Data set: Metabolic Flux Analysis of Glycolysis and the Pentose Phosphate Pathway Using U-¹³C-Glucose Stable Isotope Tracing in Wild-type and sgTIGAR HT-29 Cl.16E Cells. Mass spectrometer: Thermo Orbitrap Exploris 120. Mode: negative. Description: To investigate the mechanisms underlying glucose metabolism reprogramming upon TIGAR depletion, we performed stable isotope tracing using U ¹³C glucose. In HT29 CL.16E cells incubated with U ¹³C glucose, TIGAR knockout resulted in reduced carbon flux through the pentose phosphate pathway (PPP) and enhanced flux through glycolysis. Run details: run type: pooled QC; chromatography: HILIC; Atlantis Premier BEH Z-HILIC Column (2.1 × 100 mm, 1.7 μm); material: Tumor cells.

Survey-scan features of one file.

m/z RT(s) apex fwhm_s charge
96.0203 130 1.3e5 8 -
92.0254 130 7.9e4 3 -
79.0176 130 3.0e4 3 1
144.0666 130 2.6e5 4 1
145.0268 130 7.6e4 9 -
157.0618 131 1.9e5 4 1
123.9021 131 7.7e4 3 -
112.0153 131 5.2e4 7 -
134.8652 131 4.4e4 41 -
86.0247 131 1.9e5 4 1
158.0459 131 1.8e5 5 1
84.0455 131 1.8e5 4 1
71.0503 131 7.1e4 2 -
90.0098 131 5.8e4 10 -
136.0265 131 4.5e4 8 -
75.0088 131 3.8e4 4 -
135.8948 131 2.7e4 9 -
96.0203 132 1.4e5 2 -
100.9336 132 1.2e5 3 -
98.0248 132 9.8e4 5 1
132.8678 132 6.6e4 70 -
97.0295 132 4.8e4 2 -
80.9168 132 4.2e4 3 -
79.0177 132 3.4e4 3 -
103.0401 132 1.9e5 5 1
115.9207 132 1.3e5 4 -
98.9491 132 1.1e5 4 -
143.0462 132 1.0e5 4 1
115.0513 132 6.2e4 4 -
109.0156 132 6.0e4 2 -
125.0357 132 4.7e4 4 1
72.0091 132 4.3e4 5 -
80.0016 133 1.3e5 6 -
100.9336 133 1.2e5 3 -
93.0095 133 1.0e5 7 -
158.9390 133 9.8e4 36 -
126.0309 133 7.4e4 10 -
100.0404 133 6.4e4 3 1
100.9461 133 3.4e4 7 -
87.0564 133 2.4e4 4 -
71.0503 133 1.4e5 3 1
92.0254 133 8.2e4 3 -
118.0159 133 7.9e4 5 -
97.0295 133 5.6e4 2 1
89.0244 134 2.8e5 7 -
134.8947 134 2.4e5 9 -
114.0561 134 1.5e5 60 -
96.0203 134 1.4e5 2 -
79.0176 134 3.6e4 4 -
88.0404 134 2.1e5 8 -
98.9491 134 9.2e4 12 -
73.0295 135 1.8e5 17 -
96.0203 136 1.3e5 2 -
112.9225 137 5.9e4 20 -
89.0244 137 2.9e5 1 -
121.0156 137 1.9e5 14 -
112.9856 138 2.2e5 5 -
98.0247 138 9.1e4 3 -
90.0097 138 8.3e4 6 -
116.0176 138 4.6e4 4 -
88.0404 139 2.3e5 6 -
116.0717 139 1.1e5 5 -
128.0353 139 1.5e5 57 -
129.0196 139 1.2e5 4 -
70.0298 139 3.9e4 6 -
136.0149 139 2.7e4 7 -
108.0203 139 2.4e4 7 -
73.0295 140 1.7e5 5 -
123.9022 140 8.9e4 14 -
122.9756 140 8.7e4 6 -
72.9931 140 6.7e4 18 -
101.0244 140 5.2e4 5 -
82.0172 140 3.5e4 6 -
94.0159 140 3.0e4 6 -
117.0206 140 2.8e5 4 1
79.0176 140 1.4e5 7 -
74.0248 140 1.2e5 14 -
90.0097 140 1.2e5 9 -
84.0819 140 1.0e5 4 -
123.0184 140 1.0e5 7 -
140.9862 140 9.4e4 3 -
131.0347 140 5.2e4 5 -
80.9168 140 5.0e4 14 -
122.0232 140 4.3e4 6 -
115.9206 140 4.3e4 3 -
123.0312 140 3.9e4 5 -
111.0312 140 3.5e4 6 -
94.0177 140 3.0e4 6 -
148.0263 140 2.9e4 5 -
128.0716 140 2.7e4 5 -
145.0267 140 2.4e5 6 -
104.0128 140 2.3e5 3 -
109.0155 140 1.7e5 5 -
92.0254 140 1.2e5 9 -
108.0315 140 1.2e5 7 -
134.0108 140 1.1e5 7 -
112.9993 140 9.9e4 7 -
85.0295 140 9.2e4 6 -
82.0285 140 9.0e4 7 -
87.0451 140 8.6e4 5 -
122.0345 140 6.7e4 7 -
149.0344 140 6.3e4 7 -
107.0125 140 5.7e4 7 -
156.0837 140 4.9e4 4 -
134.0236 140 4.7e4 6 -
137.0104 140 4.5e4 4 -
148.9701 140 4.4e4 68 -
113.0609 140 4.4e4 4 -
143.0361 140 4.3e4 7 -
156.0188 140 3.5e4 6 -
127.9894 140 3.4e4 6 -
152.0026 140 3.0e4 4 -
82.0662 140 2.4e4 5 -
125.0108 140 2.2e4 5 -
106.0173 140 2.1e4 5 -
118.0159 141 2.5e5 5 -
121.0156 141 2.5e5 5 -
106.0285 141 1.1e5 6 -
91.0301 141 8.1e4 4 -
157.0391 141 5.7e4 7 -
100.9336 141 5.4e4 2 -
145.0156 141 3.3e4 5 -
76.0067 141 3.1e4 3 -
142.0162 141 3.0e4 6 -
132.0437 141 2.3e4 2 -
158.0350 141 2.3e4 7 -
148.0392 141 2.2e4 6 -
134.0472 141 2.2e5 10 -
114.0561 141 2.0e5 6 -
100.0040 141 1.1e5 3 -
126.0309 141 1.0e5 28 -
107.0236 141 9.0e4 6 -
103.0175 141 6.1e4 7 -
133.0395 141 6.1e4 6 -
138.9876 141 5.0e4 8 -
99.9941 141 3.1e4 6 -
145.0390 142 5.6e4 7 -
145.1231 142 3.0e4 7 -
83.0125 142 2.5e4 6 -
111.0199 142 1.2e5 6 -
116.0717 142 9.4e4 7 -
88.0404 142 2.1e5 2 -
114.0561 142 2.0e5 6 1
112.9226 142 6.0e4 15 -
104.0129 143 1.6e5 5 -
88.0404 144 2.2e5 2 -
121.0156 144 1.6e5 7 -
91.0301 144 8.7e4 12 -
74.0248 144 1.2e5 4 -
99.9258 144 1.0e5 13 -
145.0268 145 1.1e5 2 -
143.9156 145 1.0e5 5 -
143.9915 145 3.0e4 16 -
117.0557 145 4.6e4 2 -
119.9470 146 8.5e4 3 -
88.0404 146 2.2e5 2 -
136.8916 146 9.0e4 6 -
116.9725 146 2.1e4 9 -
112.9856 147 2.3e5 6 1
83.0251 147 1.1e5 17 -
92.0255 147 1.0e5 3 -
117.0557 147 6.7e4 3 -
87.0451 147 6.2e4 3 1
112.9856 149 2.2e5 2 -
131.0711 149 9.1e4 7 -
133.0120 149 2.1e4 3 -
109.0155 149 1.2e5 2 -
88.0404 150 2.6e5 3 -
112.9856 150 2.2e5 4 -
101.0608 150 1.1e5 7 -
98.0248 150 8.9e4 7 -
122.0232 150 4.0e4 7 -
134.8652 150 3.5e4 16 -
94.9807 151 1.5e5 5 -
121.9440 151 5.5e4 7 -
159.0424 151 3.8e4 6 -
79.0175 151 1.6e5 3 -
115.9205 151 8.8e4 4 -
137.0104 151 3.9e4 4 -
148.0502 151 3.9e4 8 -
114.9341 151 3.9e4 22 -
87.0087 151 3.2e4 16 -
82.0662 151 2.5e4 4 -
106.0173 151 2.4e4 5 -
114.9493 151 2.4e4 17 -
107.0364 151 2.3e4 10 -
104.0128 151 2.4e5 5 -
134.0472 151 2.3e5 12 -
73.0295 151 1.8e5 8 -
136.0263 151 1.5e5 8 -
92.0254 151 1.3e5 8 -
100.9336 151 9.5e4 4 -
157.0361 151 8.4e4 2 -
107.0236 151 7.7e4 8 -
129.0559 151 7.2e4 11 -
146.9874 151 6.6e4 6 -
97.0043 151 5.1e4 3 -
156.0837 151 4.2e4 4 -
142.0162 151 3.9e4 6 -
128.0716 151 3.6e4 4 -
